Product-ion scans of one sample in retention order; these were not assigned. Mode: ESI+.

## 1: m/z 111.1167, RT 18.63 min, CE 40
55.0545,4 / 69.0698,19 / 70.0650,100

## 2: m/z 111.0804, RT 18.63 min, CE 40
69.0698,14 / 70.0650,100 / 96.0683,4

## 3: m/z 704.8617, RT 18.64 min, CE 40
98.9841,9 / 158.9604,29 / 176.9710,100 / 231.8148,3 / 352.9346,34

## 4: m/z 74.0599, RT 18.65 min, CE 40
74.0600,11 / 74.0963,100

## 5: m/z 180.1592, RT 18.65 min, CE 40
89.0593,100 / 101.0965,92 / 107.0706,75 / 125.1075,85 / 163.1325,100

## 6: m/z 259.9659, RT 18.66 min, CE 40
218.9393,9 / 236.9499,100

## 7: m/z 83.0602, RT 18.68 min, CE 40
55.0543,59 / 83.0602,100

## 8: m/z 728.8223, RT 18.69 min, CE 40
98.9838,8 / 158.9604,24 / 176.9712,55 / 183.1975,2 / 218.9274,2
278.9106,3 / 280.8931,6 / 298.9052,3 / 340.8718,7 / 358.8814,20
376.8929,100 / 376.9495,4 / 394.8983,17 / 400.1680,2 / 412.9061,2
552.8512,97 / 617.9493,2

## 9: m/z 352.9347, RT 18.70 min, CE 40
98.9840,15 / 158.9605,47 / 176.9710,100

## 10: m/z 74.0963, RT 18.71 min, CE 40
57.0700,1 / 74.0963,100

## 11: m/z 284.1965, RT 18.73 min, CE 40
55.0889,28 / 105.2552,33 / 108.2600,39 / 137.5405,31 / 231.3901,75
239.1395,100

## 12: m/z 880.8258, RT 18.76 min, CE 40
95.9681,2 / 96.9510,2 / 98.9844,8 / 130.8454,3 / 158.9605,22
176.9711,100 / 232.1184,3 / 352.9348,56 / 405.3739,2 / 599.3595,3

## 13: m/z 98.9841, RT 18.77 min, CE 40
53.0387,1 / 56.0494,1 / 57.0335,2 / 71.0491,4 / 71.0600,2
79.0540,1 / 80.9736,1 / 81.0698,2 / 82.0286,3 / 82.0649,2
98.9840,100

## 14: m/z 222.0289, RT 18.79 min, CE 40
71.0154,60 / 91.0546,57 / 115.8866,67 / 119.0495,100 / 210.7659,65

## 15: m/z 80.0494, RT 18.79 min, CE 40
53.0387,1 / 80.0493,100

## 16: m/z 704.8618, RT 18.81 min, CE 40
98.9839,9 / 158.9605,25 / 176.9448,2 / 176.9710,100 / 232.2004,3
352.9350,47

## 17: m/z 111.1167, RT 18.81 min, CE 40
69.0699,17 / 70.0651,100

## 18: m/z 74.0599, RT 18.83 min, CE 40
56.0496,6 / 74.0599,100

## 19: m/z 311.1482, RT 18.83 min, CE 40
87.9451,8 / 134.8849,9 / 212.0679,11 / 238.0598,57 / 239.0336,18
239.0794,100 / 266.0911,30

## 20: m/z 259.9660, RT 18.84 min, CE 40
218.9393,10 / 236.9501,100

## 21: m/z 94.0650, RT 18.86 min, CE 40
53.0384,1 / 94.0650,100

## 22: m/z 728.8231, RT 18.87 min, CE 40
98.9844,7 / 143.8867,2 / 158.9604,23 / 176.9711,52 / 218.9276,3
278.9101,2 / 280.8948,6 / 298.9048,2 / 340.8715,8 / 358.8826,19
376.8927,100 / 376.9487,4 / 394.8979,17 / 412.9061,2 / 503.0626,2
552.8511,91

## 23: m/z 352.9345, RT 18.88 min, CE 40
98.9841,15 / 158.9606,62 / 176.9711,100

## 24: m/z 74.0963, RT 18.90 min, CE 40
74.0600,9 / 74.0963,100

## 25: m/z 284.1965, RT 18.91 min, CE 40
61.9575,46 / 71.6420,42 / 86.4287,42 / 137.4686,55 / 163.5009,47
231.3813,96 / 239.1371,100

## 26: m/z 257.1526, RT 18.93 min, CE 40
72.0808,3 / 90.0913,5 / 98.9843,3 / 123.0113,6 / 168.0690,2
212.0948,100 / 234.9610,3 / 238.9366,2

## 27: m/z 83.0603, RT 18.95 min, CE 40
55.0544,54 / 67.4052,5 / 83.0602,100

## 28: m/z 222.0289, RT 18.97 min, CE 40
58.6512,74 / 101.7340,81 / 135.0439,100 / 163.0389,92 / 164.4461,82

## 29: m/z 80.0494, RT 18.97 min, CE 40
53.0388,1 / 80.0493,100

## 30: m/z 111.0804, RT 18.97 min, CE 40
55.0544,4 / 69.0699,15 / 70.0651,100 / 96.0682,5

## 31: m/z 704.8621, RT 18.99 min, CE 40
78.9596,2 / 98.9844,8 / 158.9604,21 / 173.8230,2 / 176.9711,100
352.9345,42 / 405.1585,2 / 450.7457,2 / 541.0334,2

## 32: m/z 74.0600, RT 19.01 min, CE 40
74.0600,11 / 74.0963,100

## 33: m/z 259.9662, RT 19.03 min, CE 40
218.9395,9 / 236.9501,100

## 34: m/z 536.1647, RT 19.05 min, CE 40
73.0468,37 / 91.0572,22 / 149.0448,28 / 167.0557,30 / 186.9831,5
207.9671,6 / 223.0622,8 / 225.0424,12 / 239.0947,12 / 266.9994,14
281.0495,14 / 283.0298,13 / 286.0182,6 / 299.0613,100 / 344.9759,26
359.0288,18 / 415.0356,19 / 503.1056,19

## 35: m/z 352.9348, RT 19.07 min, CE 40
98.9840,16 / 158.9606,50 / 176.9711,100

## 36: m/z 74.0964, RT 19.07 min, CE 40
62.9433,1 / 74.0963,100

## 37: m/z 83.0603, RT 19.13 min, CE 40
55.0543,48 / 73.8449,4 / 83.0602,100

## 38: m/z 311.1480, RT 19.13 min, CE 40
87.9120,8 / 130.9475,7 / 172.0254,9 / 210.0535,8 / 228.0630,12
234.8759,8 / 238.0594,81 / 239.0800,100 / 240.0757,12 / 266.0905,26
304.2951,12

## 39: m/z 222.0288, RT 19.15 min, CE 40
58.0653,89 / 107.0490,65 / 119.0488,100 / 135.0438,73 / 154.8787,46
158.8280,45 / 163.0387,89 / 178.1221,51

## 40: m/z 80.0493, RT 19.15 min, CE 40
63.8976,1 / 80.0493,100

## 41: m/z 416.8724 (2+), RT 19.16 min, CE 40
81.1303,5 / 83.3299,5 / 96.0036,5 / 106.2359,5 / 109.7891,6
119.5684,5 / 145.5805,6 / 169.0226,5 / 179.3839,6 / 218.1195,5
252.9521,5 / 265.1793,5 / 398.8637,10 / 416.8728,100 / 428.0351,6
441.0291,6 / 629.7333,6

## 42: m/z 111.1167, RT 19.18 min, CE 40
55.0543,5 / 69.0697,12 / 70.0650,100

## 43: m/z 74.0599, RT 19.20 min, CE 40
74.0599,9 / 74.0963,100

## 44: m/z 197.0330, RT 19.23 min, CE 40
57.0701,8 / 95.0854,4 / 116.9715,3 / 123.0806,3 / 124.0391,4
127.9541,3 / 127.9877,8 / 140.9951,3 / 143.0116,3 / 145.9984,15
155.1380,2 / 155.9901,4 / 156.9736,5 / 159.9776,29 / 161.0218,52
170.0220,5 / 174.0010,22 / 174.9851,22 / 179.1067,3 / 180.1014,6
188.0326,100 / 197.0331,8

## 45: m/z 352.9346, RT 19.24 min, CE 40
98.9840,17 / 158.9604,49 / 176.9709,100

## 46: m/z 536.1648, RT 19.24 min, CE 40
73.0466,42 / 91.0574,31 / 98.9535,7 / 127.9387,6 / 149.0453,23
167.0552,38 / 225.0430,15 / 239.0956,7 / 265.0203,7 / 266.9974,10
281.0500,14 / 283.0295,11 / 299.0607,100 / 341.7381,6 / 344.9760,19
415.0353,16 / 503.1081,13

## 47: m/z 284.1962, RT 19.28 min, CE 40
56.0770,27 / 71.0857,31 / 193.1341,49 / 239.1390,100 / 243.0734,68

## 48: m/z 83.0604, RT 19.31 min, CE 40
55.0544,44 / 83.0602,100

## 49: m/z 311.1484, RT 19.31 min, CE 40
82.0078,4 / 135.0439,20 / 159.0061,4 / 161.0959,17 / 197.0439,7
210.0542,8 / 212.0689,5 / 228.0633,4 / 238.0596,63 / 239.0797,100
263.7882,4 / 266.0909,20

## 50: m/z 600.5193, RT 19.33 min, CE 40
67.2872,85 / 69.5623,81 / 83.8272,86 / 102.5354,93 / 111.2555,91
382.5215,100 / 494.8018,95

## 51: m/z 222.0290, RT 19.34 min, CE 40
57.0699,33 / 58.0652,49 / 83.0854,26 / 91.0543,37 / 96.0443,32
107.0492,89 / 116.0525,31 / 119.0495,34 / 136.0764,49 / 137.0832,38
138.0912,100 / 148.1127,26 / 152.1069,45 / 166.0864,47 / 166.1220,35
172.1158,41 / 178.1230,36

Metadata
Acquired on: Thermo Q Exactive HF-X Orbitrap
Study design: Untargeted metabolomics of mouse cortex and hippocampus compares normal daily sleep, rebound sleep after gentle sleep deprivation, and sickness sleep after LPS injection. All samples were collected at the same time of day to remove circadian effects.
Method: data-dependent MS/MS, positive mode
Run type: pooled QC
Run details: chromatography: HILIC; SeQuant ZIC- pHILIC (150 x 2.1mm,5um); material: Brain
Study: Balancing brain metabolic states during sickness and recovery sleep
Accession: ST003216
